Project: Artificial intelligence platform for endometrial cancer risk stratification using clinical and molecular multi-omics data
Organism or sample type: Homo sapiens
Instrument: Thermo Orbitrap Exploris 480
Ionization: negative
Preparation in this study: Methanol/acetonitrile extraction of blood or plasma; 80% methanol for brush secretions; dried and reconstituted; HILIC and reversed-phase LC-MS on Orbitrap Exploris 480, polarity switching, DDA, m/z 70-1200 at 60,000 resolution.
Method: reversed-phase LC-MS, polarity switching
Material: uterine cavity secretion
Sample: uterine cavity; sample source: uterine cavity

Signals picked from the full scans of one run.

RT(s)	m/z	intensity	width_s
241	672.320	4.8e5	4
241	991.290	4.6e5	3
242	152.072	2.8e6	4
242	954.467	1.3e6	3
242	181.010	6.0e5	215
242	120.045	5.0e5	3
242	812.904	4.7e5	4
242	466.129	3.9e5	4
243	96.970	2.0e6	5
243	115.921	1.4e6	13
243	172.098	1.2e6	4
243	73.029	9.3e5	8
243	117.929	8.4e5	9
243	310.091	7.8e5	4
243	201.113	5.9e5	4
243	961.794	4.3e5	3
243	188.035	4.2e5	4
243	791.430	4.1e5	3
243	471.244	4.6e5	4
243	715.801	4.4e5	5
243	165.019	4.4e5	7
244	296.082	9.8e5	4
244	116.972	6.7e5	250
244	345.107	6.5e5	5
244	145.062	6.1e5	6
244	356.103	5.6e5	4
244	332.059	4.7e5	3
244	887.107	3.9e5	3
246	261.124	1.8e6	4
246	745.897	1.5e6	4
246	218.006	1.1e6	217
247	115.921	1.5e6	3
247	233.103	6.1e5	4
247	273.127	5.2e5	4
248	96.970	2.0e6	5
248	446.688	9.1e5	4
248	515.271	4.7e5	3
249	872.400	1.3e6	4
249	643.321	4.4e5	4
249	426.691	4.3e5	4
249	894.382	3.8e5	4
249	243.044	2.5e6	7
249	699.323	5.3e5	4
250	472.277	1.2e6	3
251	89.024	3.9e6	5
251	131.071	1.4e6	5
251	539.736	7.8e5	3
251	255.088	4.1e5	3
251	332.125	2.7e6	4
251	503.213	1.0e6	3
251	449.204	8.2e5	5
251	617.310	8.1e5	4
251	354.107	6.5e5	5
251	906.444	4.3e5	3
252	96.970	2.0e6	4
252	100.934	1.9e6	14
252	93.034	1.5e6	8
252	78.959	1.5e6	3
252	178.054	7.0e5	5
253	772.384	2.0e6	5
253	589.795	1.0e6	4
253	385.689	6.6e5	3
253	794.366	5.0e5	4
253	197.130	4.4e5	3
253	79.957	4.2e5	8
253	196.011	9.8e5	5
253	543.278	3.8e5	4
254	363.120	1.9e6	4
254	385.102	4.2e5	4
255	93.035	2.4e6	5
255	96.970	1.9e6	4
255	159.066	8.3e5	4
255	257.969	6.9e5	7
255	362.172	6.4e5	5
255	455.097	4.2e5	5
255	158.082	3.6e6	5
255	405.214	4.1e5	3
255	240.085	4.0e5	5
256	96.960	3.6e6	5
256	103.040	1.3e6	9
256	172.040	9.0e5	4
257	772.436	5.2e5	3
257	115.076	1.2e6	2
257	407.186	5.9e5	4
257	269.130	4.3e5	4
257	132.082	3.8e5	5
258	89.024	3.6e6	3
258	527.215	1.2e6	4
258	537.255	6.6e5	3
258	624.788	4.2e5	3
258	296.100	3.7e5	4
259	134.047	3.6e6	29
259	232.561	6.8e5	4
259	466.129	6.7e5	4
259	197.079	5.3e5	3
260	701.347	4.2e5	5
261	146.025	8.1e5	6
261	188.039	1.1e6	8
263	492.233	3.7e5	3
263	381.009	6.6e5	111
263	508.744	4.1e5	3
264	345.109	2.6e6	4
264	377.135	2.4e6	4
264	257.130	1.8e6	4
264	601.776	8.1e5	4
264	399.117	8.0e5	4
265	131.071	1.8e6	11
265	277.044	5.4e5	5
265	573.289	4.9e5	4
265	570.326	4.2e5	4
265	443.251	4.1e5	4
265	143.071	3.9e5	5
265	89.024	3.8e6	10
265	275.104	1.5e6	5
265	514.722	8.4e5	3
265	274.070	6.3e5	5
266	630.287	2.8e6	4
266	100.934	2.8e6	13
266	103.040	1.3e6	12
266	371.230	6.5e5	3
266	641.279	6.4e5	3
266	695.785	5.6e5	3
266	915.436	5.1e5	3
267	96.970	1.9e6	11
267	684.794	1.5e6	4
267	821.425	4.5e5	5
267	172.098	4.3e5	5
267	83.014	1.2e6	3
267	799.807	1.0e6	4
267	785.809	8.9e5	4
267	658.287	6.5e5	4
267	796.801	5.0e5	4
267	679.262	4.3e5	5
267	793.794	4.3e5	3
267	807.792	3.8e5	3
268	99.009	3.2e6	4
268	139.040	3.0e6	4
268	788.816	2.9e6	4
268	510.888	1.9e6	4
268	265.033	1.7e6	4
268	299.006	1.7e6	111
268	85.205	1.5e6	4
268	690.795	1.2e6	4
268	85.261	1.1e6	4
268	121.029	1.0e6	35
268	117.929	9.1e5	41
268	73.029	9.0e5	14
268	295.043	8.2e5	4
268	240.988	6.6e5	4
268	251.017	4.8e5	5
268	85.316	4.7e5	4
268	209.046	4.3e5	4
269	596.784	4.3e6	3
269	607.775	8.5e5	3
269	549.784	6.9e5	3
269	985.547	6.2e5	3
269	463.012	4.5e5	110
269	296.100	3.7e5	5
269	501.217	4.2e6	5
269	539.271	1.5e6	4
269	512.207	5.9e5	5
269	1079.548	3.8e5	3
270	96.970	1.8e6	6
271	667.842	6.3e5	3
271	435.688	5.6e5	4
271	89.024	3.5e6	3
271	607.310	4.0e5	3
272	938.499	3.7e5	3
273	278.055	1.4e6	4
273	753.298	8.8e5	4
273	83.025	7.6e5	42
273	273.034	2.6e6	4
273	742.307	1.8e6	4
273	103.040	1.2e6	2
273	487.209	5.5e5	3
273	81.258	4.0e5	4
274	78.959	1.3e6	9
274	99.009	4.0e5	5
275	224.056	2.2e6	7
275	180.067	1.6e6	5
275	243.135	4.5e5	5
275	246.038	4.3e5	6
275	208.061	4.0e6	4
275	147.045	1.0e6	5
275	250.033	7.8e5	5
276	247.059	7.5e5	5
276	206.082	6.2e5	5
276	314.114	5.3e5	5
276	119.050	4.4e5	5
276	537.268	3.8e5	4
277	151.040	1.0e6	4
277	89.024	4.2e6	21
277	96.970	1.7e6	5
277	103.040	1.3e6	23
278	83.025	8.1e5	5
278	436.220	5.1e5	3
278	208.095	5.0e5	3
278	268.117	4.7e5	3
278	623.268	3.9e5	4
278	208.007	3.8e5	4
